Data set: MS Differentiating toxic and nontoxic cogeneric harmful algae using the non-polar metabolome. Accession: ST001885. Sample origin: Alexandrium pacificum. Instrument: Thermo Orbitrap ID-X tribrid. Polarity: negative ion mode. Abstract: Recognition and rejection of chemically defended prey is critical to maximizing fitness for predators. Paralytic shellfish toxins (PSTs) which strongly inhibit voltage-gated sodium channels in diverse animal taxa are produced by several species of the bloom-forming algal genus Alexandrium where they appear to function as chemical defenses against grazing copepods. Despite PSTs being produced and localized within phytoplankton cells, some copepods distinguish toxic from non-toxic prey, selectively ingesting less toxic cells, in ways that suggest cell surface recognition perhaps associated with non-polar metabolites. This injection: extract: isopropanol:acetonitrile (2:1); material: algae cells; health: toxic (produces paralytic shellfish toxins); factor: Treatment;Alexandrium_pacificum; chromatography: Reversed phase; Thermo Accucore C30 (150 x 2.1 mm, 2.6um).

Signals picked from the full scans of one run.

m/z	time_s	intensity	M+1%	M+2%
510.389	139	2.2e5	-	-
795.422	139	2.0e5	-	-
669.495	139	2.0e5	-	-
739.537	139	1.9e5	-	-
514.421	139	1.8e5	-	-
480.415	139	1.8e5	-	-
874.507	139	1.7e5	-	-
1665.958	139	1.7e5	-	-
702.480	139	1.6e5	-	-
795.409	139	1.5e5	-	-
840.568	139	1.5e5	-	-
777.457	139	1.4e5	-	-
835.441	139	1.4e5	-	-
399.348	139	1.4e5	-	-
656.333	139	8.7e5	-	-
421.309	139	6.8e5	-	-
619.361	139	6.5e5	-	-
781.436	139	5.9e5	40	-
591.357	139	5.8e5	34	-
643.421	139	5.2e5	57	-
502.376	139	4.3e5	-	-
714.462	139	4.2e5	-	-
589.353	139	4.1e5	-	-
453.289	139	4.1e5	-	-
733.392	139	3.0e5	-	-
512.360	139	2.6e5	-	-
655.442	139	2.5e5	-	-
882.539	139	2.5e5	-	-
519.370	139	2.2e5	-	-
695.474	139	2.2e5	-	-
753.403	139	2.1e5	-	-
1486.986	139	2.1e5	63	-
531.383	139	2.0e5	-	-
789.381	139	1.9e5	-	-
804.467	139	1.9e5	-	-
723.505	139	1.9e5	-	-
696.451	139	1.8e5	-	-
621.437	139	1.7e5	-	-
571.348	139	1.7e5	-	-
745.393	139	1.6e5	-	-
